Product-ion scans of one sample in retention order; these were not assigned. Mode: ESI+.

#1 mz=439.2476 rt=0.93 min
{"mzs": [119.086, 133.067, 261.110, 263.135, 277.114, 305.179, 439.241],
 "intensities": [940, 164, 684, 39, 69, 118, 1000]}

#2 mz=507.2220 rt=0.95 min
{"mzs": [111.093, 331.123, 365.143, 377.095, 387.192, 395.103, 433.149, 447.131, 451.165, 507.215],
 "intensities": [88, 55, 43, 55, 92, 269, 92, 63, 1000, 328]}

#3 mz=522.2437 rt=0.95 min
{"mzs": [337.024, 393.086, 449.148, 505.219, 522.243],
 "intensities": [64, 305, 1000, 193, 285]}

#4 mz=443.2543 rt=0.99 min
{"mzs": [59.064, 119.088, 135.079, 147.118, 264.131, 301.139, 383.139, 398.205, 426.242, 443.255],
 "intensities": [233, 46, 13, 20, 17, 13, 13, 48, 13, 1000]}

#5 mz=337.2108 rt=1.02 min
{"mzs": [59.063, 119.086, 133.066, 159.119, 187.110, 279.093, 319.269, 337.216],
 "intensities": [521, 29, 83, 35, 69, 54, 25, 1000]}

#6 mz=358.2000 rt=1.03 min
{"mzs": [59.063, 149.022, 256.965, 285.125, 309.200, 313.148, 341.093, 358.202],
 "intensities": [46, 56, 383, 75, 66, 98, 1000, 306]}

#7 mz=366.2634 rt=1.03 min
{"mzs": [88.113, 279.092, 331.248, 366.266],
 "intensities": [1000, 55, 47, 364]}

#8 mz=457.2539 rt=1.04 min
{"mzs": [59.062, 71.087, 88.115, 89.116, 113.135, 119.085, 133.099, 135.083, 156.140, 157.141, 161.134, 180.983, 198.996, 311.118, 337.211, 396.915, 397.149, 397.227, 423.240, 423.259, 440.263, 457.260],
 "intensities": [84, 12, 35, 18, 22, 81, 64, 31, 42, 22, 219, 24, 60, 70, 146, 32, 13, 88, 98, 16, 250, 1000]}

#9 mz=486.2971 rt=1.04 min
{"mzs": [59.066, 71.062, 72.074, 88.114, 102.128, 119.083, 135.082, 337.164, 383.135, 403.160, 451.352, 451.393, 469.259, 469.384, 486.296],
 "intensities": [22, 38, 14, 239, 43, 18, 20, 10, 11, 34, 12, 24, 139, 24, 1000]}

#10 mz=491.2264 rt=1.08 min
{"mzs": [59.065, 184.073, 409.154, 456.277, 473.305, 482.793],
 "intensities": [1000, 77, 458, 121, 985, 249]}

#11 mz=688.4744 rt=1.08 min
{"mzs": [274.273, 688.465],
 "intensities": [1000, 123]}

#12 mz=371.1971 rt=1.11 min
{"mzs": [59.063, 119.093, 142.079, 145.097, 157.099, 185.132, 185.140, 203.145, 221.155, 268.265, 274.272, 275.273, 353.273, 371.196],
 "intensities": [737, 38, 30, 48, 84, 41, 41, 64, 36, 57, 58, 66, 47, 1000]}

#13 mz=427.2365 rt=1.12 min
{"mzs": [59.062, 88.113, 119.083, 133.068, 293.137, 344.985, 385.182, 395.170, 427.233],
 "intensities": [224, 31, 39, 15, 30, 25, 44, 26, 1000]}

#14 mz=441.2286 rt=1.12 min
{"mzs": [58.077, 59.062, 119.088, 129.101, 133.068, 133.087, 180.976, 198.991, 283.170, 338.942, 359.193, 424.229, 424.320, 424.341, 441.228],
 "intensities": [36, 219, 340, 40, 41, 27, 63, 50, 79, 87, 179, 73, 49, 324, 1000]}

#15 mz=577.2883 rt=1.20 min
{"mzs": [59.062, 89.058, 133.098, 163.109, 178.121, 277.206, 414.301, 419.165, 419.186, 517.177, 517.232, 533.149, 560.335, 560.382, 560.407, 577.286],
 "intensities": [31, 11, 14, 34, 12, 40, 12, 30, 59, 7, 34, 21, 23, 103, 14, 1000]}

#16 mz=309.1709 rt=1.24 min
{"mzs": [59.061, 105.069, 131.090, 133.067, 141.093, 147.078, 151.085, 151.099, 159.113, 169.097, 187.111, 201.085, 201.097, 213.066, 226.115, 231.103, 249.110, 277.177, 277.223, 291.178, 291.259, 292.258],
 "intensities": [154, 70, 43, 1000, 51, 43, 44, 61, 145, 56, 203, 87, 50, 45, 64, 909, 803, 47, 95, 101, 73, 688]}

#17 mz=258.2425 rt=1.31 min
{"mzs": [57.070, 88.110, 98.976, 156.928, 157.023, 212.232, 216.946, 223.157, 230.252, 240.234, 241.139, 241.178, 241.215, 258.240],
 "intensities": [38, 35, 287, 31, 140, 36, 73, 148, 570, 163, 135, 58, 231, 1000]}

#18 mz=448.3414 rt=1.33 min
{"mzs": [223.050, 319.051, 335.179, 375.115, 431.174, 448.340],
 "intensities": [87, 55, 43, 165, 1000, 857]}

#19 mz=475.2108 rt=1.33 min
{"mzs": [59.063, 60.065, 88.115, 119.082, 317.099, 317.119, 414.951, 415.216, 419.262, 434.126, 440.336, 475.212],
 "intensities": [278, 18, 15, 26, 14, 14, 24, 24, 16, 74, 25, 1000]}

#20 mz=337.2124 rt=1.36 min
{"mzs": [59.063, 279.091, 337.209],
 "intensities": [1000, 57, 811]}

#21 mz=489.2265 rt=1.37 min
{"mzs": [59.063, 105.073, 119.086, 120.088, 135.085, 136.087, 392.333, 415.221, 416.213, 416.232, 429.244, 431.177, 472.278, 489.227],
 "intensities": [174, 45, 78, 15, 23, 18, 40, 65, 101, 35, 32, 16, 248, 1000]}

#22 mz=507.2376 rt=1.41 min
{"mzs": [59.063, 105.069, 106.072, 121.066, 250.117, 335.174, 366.271, 369.285, 370.171, 391.103, 391.126, 406.244, 425.141, 425.172, 447.145, 447.174, 447.241, 449.191, 490.223, 498.849, 507.238],
 "intensities": [149, 34, 14, 10, 14, 16, 69, 13, 8, 9, 13, 18, 57, 18, 30, 82, 14, 9, 183, 25, 1000]}

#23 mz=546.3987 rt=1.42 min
{"mzs": [133.086, 177.111, 184.073, 247.208, 291.234, 335.262, 403.233, 426.158, 528.344, 529.374, 546.395],
 "intensities": [32, 14, 309, 33, 53, 23, 60, 14, 23, 308, 1000]}

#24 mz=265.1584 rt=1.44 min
{"mzs": [115.058, 116.058, 121.033, 131.087, 133.064, 149.022, 159.079, 165.066, 247.147, 247.184, 247.206, 265.155],
 "intensities": [46, 65, 35, 161, 66, 664, 413, 28, 56, 34, 34, 1000]}

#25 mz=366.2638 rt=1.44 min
{"mzs": [88.075, 88.113, 195.124, 349.296, 366.262],
 "intensities": [45, 1000, 75, 108, 346]}

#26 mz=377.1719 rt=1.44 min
{"mzs": [59.062, 155.100, 159.116, 214.947, 217.052, 256.965, 261.043, 274.978, 317.176, 359.310, 377.169],
 "intensities": [54, 18, 92, 29, 76, 382, 88, 16, 70, 19, 1000]}

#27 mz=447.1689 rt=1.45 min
{"mzs": [59.061, 83.052, 145.103, 147.114, 149.020, 205.047, 215.141, 223.050, 244.148, 259.010, 267.162, 271.208, 279.113, 327.188, 335.044, 335.173, 387.106, 387.200, 387.229, 391.110, 447.167],
 "intensities": [14, 18, 13, 27, 11, 20, 10, 42, 11, 31, 244, 25, 18, 174, 32, 31, 28, 35, 26, 94, 1000]}

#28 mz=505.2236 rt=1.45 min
{"mzs": [59.063, 364.279, 391.352, 445.212, 505.229],
 "intensities": [175, 87, 30, 43, 1000]}

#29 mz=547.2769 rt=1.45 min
{"mzs": [59.063, 59.069, 117.095, 119.086, 121.062, 133.089, 165.092, 172.061, 177.106, 184.073, 185.081, 210.128, 269.193, 291.228, 292.240, 383.139, 404.247, 425.173, 427.125, 465.145, 530.376, 547.274],
 "intensities": [43, 19, 25, 120, 30, 27, 25, 20, 26, 187, 29, 22, 25, 62, 66, 60, 54, 32, 40, 33, 333, 1000]}

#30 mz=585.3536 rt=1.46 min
{"mzs": [59.063, 113.096, 301.137, 307.152, 307.249, 335.134, 473.270, 525.103, 527.308, 585.351],
 "intensities": [40, 61, 26, 18, 9, 96, 49, 46, 35, 1000]}

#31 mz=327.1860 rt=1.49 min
{"mzs": [98.985, 152.062, 174.989, 215.030, 251.048, 267.162, 285.182, 309.246, 309.279],
 "intensities": [164, 63, 94, 81, 40, 1000, 91, 62, 47]}

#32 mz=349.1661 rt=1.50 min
{"mzs": [243.101, 265.161, 267.161, 285.168, 296.227, 296.924, 308.187, 332.278, 349.170],
 "intensities": [50, 58, 1000, 47, 41, 82, 154, 58, 969]}

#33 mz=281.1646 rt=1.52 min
{"mzs": [122.030, 149.024, 150.026, 151.029, 206.090, 207.092, 281.164],
 "intensities": [51, 550, 752, 1000, 97, 168, 238]}

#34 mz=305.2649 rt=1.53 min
{"mzs": [59.062, 69.071, 70.081, 89.062, 111.115, 114.065, 119.091, 151.096, 158.018, 199.170, 200.170, 270.188, 287.172, 287.217, 287.258, 288.207, 288.233, 305.262],
 "intensities": [128, 207, 139, 118, 614, 266, 91, 230, 52, 352, 1000, 137, 141, 493, 141, 71, 212, 436]}

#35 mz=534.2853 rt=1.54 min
{"mzs": [86.095, 88.108, 88.115, 104.108, 105.068, 474.034, 475.216, 481.034, 489.225, 517.202, 517.237],
 "intensities": [120, 121, 121, 198, 265, 281, 493, 142, 1000, 587, 294]}

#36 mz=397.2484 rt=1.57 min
{"mzs": [59.063, 113.076, 119.023, 119.088, 133.062, 207.100, 256.960, 263.124, 271.143, 339.211, 397.246],
 "intensities": [371, 21, 33, 54, 160, 144, 32, 97, 16, 55, 1000]}

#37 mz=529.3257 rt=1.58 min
{"mzs": [59.064, 387.291, 388.287, 441.166, 471.178, 529.327],
 "intensities": [130, 12, 130, 26, 50, 1000]}

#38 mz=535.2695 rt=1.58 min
{"mzs": [59.063, 229.004, 256.960, 414.956, 453.204, 475.298, 476.229, 477.229, 535.271],
 "intensities": [112, 9, 6, 16, 12, 8, 13, 8, 1000]}

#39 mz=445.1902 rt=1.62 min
{"mzs": [59.063, 83.049, 85.028, 147.027, 215.141, 223.049, 241.073, 257.038, 271.207, 279.107, 296.985, 315.017, 333.047, 333.064, 335.182, 359.104, 385.099, 389.131, 445.189],
 "intensities": [25, 15, 23, 35, 12, 129, 15, 31, 49, 43, 16, 17, 12, 44, 67, 12, 12, 282, 1000]}

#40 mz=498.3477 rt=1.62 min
{"mzs": [86.096, 104.108, 105.112, 123.115, 184.073, 185.075, 186.077, 344.928, 367.188, 372.968, 373.004, 437.201, 480.298, 480.341, 481.252, 496.759, 498.343],
 "intensities": [8, 24, 18, 10, 111, 84, 46, 12, 12, 49, 12, 27, 9, 101, 21, 14, 1000]}

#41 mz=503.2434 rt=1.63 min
{"mzs": [59.063, 59.071, 83.053, 105.072, 119.045, 119.084, 119.095, 133.085, 164.008, 206.154, 251.109, 297.066, 359.202, 360.207, 383.147, 383.200, 406.362, 415.214, 443.077, 486.294, 486.373, 503.244],
 "intensities": [71, 16, 6, 38, 8, 28, 15, 16, 9, 15, 72, 24, 7, 27, 7, 21, 7, 36, 22, 58, 12, 1000]}

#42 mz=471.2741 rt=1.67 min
{"mzs": [59.068, 89.065, 111.046, 119.086, 133.069, 135.076, 135.086, 281.137, 284.173, 285.177, 286.192, 295.120, 351.128, 351.204, 362.724, 371.229, 389.188, 397.211, 415.207, 415.236, 454.371, 471.272],
 "intensities": [26, 35, 24, 424, 26, 33, 24, 47, 32, 63, 25, 45, 28, 56, 104, 76, 30, 91, 272, 23, 32, 1000]}

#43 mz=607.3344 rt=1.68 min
{"mzs": [59.062, 147.051, 501.213, 607.326],
 "intensities": [190, 72, 133, 1000]}

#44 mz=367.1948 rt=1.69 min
{"mzs": [88.114, 89.115, 179.038, 280.105, 322.314, 367.199],
 "intensities": [1000, 251, 60, 58, 72, 979]}

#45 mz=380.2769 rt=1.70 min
{"mzs": [89.061, 102.129, 133.085, 151.097, 177.114, 195.123, 363.312, 380.274],
 "intensities": [134, 249, 141, 47, 67, 1000, 758, 59]}

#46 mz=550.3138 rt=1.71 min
{"mzs": [59.062, 119.085, 133.065, 135.084, 184.073, 235.149, 237.165, 279.119, 297.137, 309.137, 399.219, 413.194, 435.173, 436.163, 437.207, 438.200, 491.235, 533.291],
 "intensities": [96, 290, 120, 49, 235, 54, 169, 64, 65, 182, 56, 93, 109, 66, 44, 77, 94, 1000]}

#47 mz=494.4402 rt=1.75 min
{"mzs": [88.114, 165.031, 183.039, 229.004, 231.005, 339.289, 379.117, 435.172, 438.179, 453.181, 476.234, 477.220, 477.243, 477.333, 494.447],
 "intensities": [155, 108, 88, 218, 56, 141, 57, 1000, 138, 62, 176, 664, 144, 72, 668]}

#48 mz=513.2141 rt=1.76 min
{"mzs": [250.986, 327.199, 328.205, 457.150, 496.395, 513.215],
 "intensities": [114, 66, 60, 1000, 53, 587]}

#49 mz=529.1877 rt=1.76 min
{"mzs": [59.062, 468.980, 473.127, 529.193],
 "intensities": [68, 40, 722, 1000]}

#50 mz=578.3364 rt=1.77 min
{"mzs": [88.114, 102.128, 228.999, 282.274, 282.285, 300.290, 413.228, 435.165, 437.190, 437.274, 457.192, 457.211, 491.225, 517.144, 518.257, 533.288, 534.199, 561.393, 576.526, 578.337],
 "intensities": [183, 77, 12, 26, 33, 62, 12, 10, 17, 13, 65, 120, 11, 18, 140, 19, 14, 19, 19, 1000]}

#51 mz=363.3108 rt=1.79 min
{"mzs": [89.060, 133.089, 139.046, 149.026, 151.100, 177.118, 195.120, 195.131, 242.965, 251.045, 281.175, 285.176, 328.245, 345.321, 363.307],
 "intensities": [91, 156, 91, 94, 119, 77, 378, 264, 60, 661, 812, 33, 35, 36, 1000]}

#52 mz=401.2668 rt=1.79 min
{"mzs": [59.062, 88.109, 247.043, 281.178, 284.261, 340.931, 341.079, 343.181, 343.205, 384.140, 384.263, 401.265],
 "intensities": [32, 8, 9, 116, 9, 15, 15, 28, 38, 16, 27, 1000]}

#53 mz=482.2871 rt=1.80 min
{"mzs": [235.145, 341.269, 465.213, 465.374],
 "intensities": [47, 1000, 114, 78]}

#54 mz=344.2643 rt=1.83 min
{"mzs": [98.985, 174.990, 215.026, 240.265, 251.049, 298.258, 303.158, 309.278, 326.305, 327.006, 327.078, 327.194, 344.262],
 "intensities": [74, 56, 61, 74, 79, 65, 47, 63, 48, 140, 1000, 111, 667]}

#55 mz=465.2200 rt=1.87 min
{"mzs": [59.065, 119.086, 131.085, 167.055, 195.118, 197.065, 207.119, 220.127, 223.147, 235.147, 236.156, 237.163, 259.022, 281.113, 299.118, 301.142, 313.130, 331.141, 405.221],
 "intensities": [54, 131, 116, 40, 55, 44, 56, 210, 114, 1000, 48, 319, 63, 76, 78, 95, 104, 568, 86]}

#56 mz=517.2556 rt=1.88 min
{"mzs": [114.103, 119.087, 128.958, 133.066, 263.133, 328.295, 397.157, 435.162, 458.277, 458.291, 500.316],
 "intensities": [113, 1000, 180, 244, 172, 192, 317, 221, 227, 932, 474]}

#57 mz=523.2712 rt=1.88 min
{"mzs": [59.064, 104.104, 105.111, 184.070, 185.073, 185.086, 493.305, 505.344, 505.367, 523.271],
 "intensities": [136, 13, 8, 56, 15, 7, 11, 29, 11, 1000]}

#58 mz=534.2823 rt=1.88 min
{"mzs": [119.088, 263.133, 307.121, 327.304, 397.153, 397.194, 474.263, 474.286, 475.270, 517.260, 534.280],
 "intensities": [235, 49, 73, 48, 68, 80, 112, 58, 480, 1000, 215]}

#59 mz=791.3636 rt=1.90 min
{"mzs": [457.150, 513.214, 605.551, 606.544, 774.601, 791.368],
 "intensities": [889, 1000, 44, 324, 56, 633]}

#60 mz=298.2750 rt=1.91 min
{"mzs": [84.085, 93.031, 95.090, 127.086, 149.024, 150.027, 150.867, 151.027, 196.923, 206.090, 207.092, 256.963, 256.977, 263.240, 280.227, 281.140, 281.166, 281.189, 281.251, 281.272, 298.277],
 "intensities": [111, 31, 31, 91, 400, 406, 40, 582, 90, 173, 356, 544, 78, 78, 81, 27, 305, 27, 81, 27, 1000]}

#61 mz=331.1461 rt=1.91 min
{"mzs": [98.986, 149.022, 150.028, 205.106, 206.085, 220.124, 223.149, 235.148, 313.138, 314.147, 331.145],
 "intensities": [51, 55, 67, 64, 44, 642, 65, 1000, 115, 138, 132]}

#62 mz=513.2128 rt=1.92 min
{"mzs": [457.152, 513.213],
 "intensities": [1000, 455]}

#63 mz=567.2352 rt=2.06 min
{"mzs": [59.064, 430.197, 525.122, 525.218, 526.250, 526.274, 567.239],
 "intensities": [111, 12, 7, 10, 11, 7, 1000]}

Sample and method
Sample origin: Mus musculus
Sample: time: 16 weeks of age; material: dorsal root ganglia; strain: C57BL/6; treatment: control diet
Title: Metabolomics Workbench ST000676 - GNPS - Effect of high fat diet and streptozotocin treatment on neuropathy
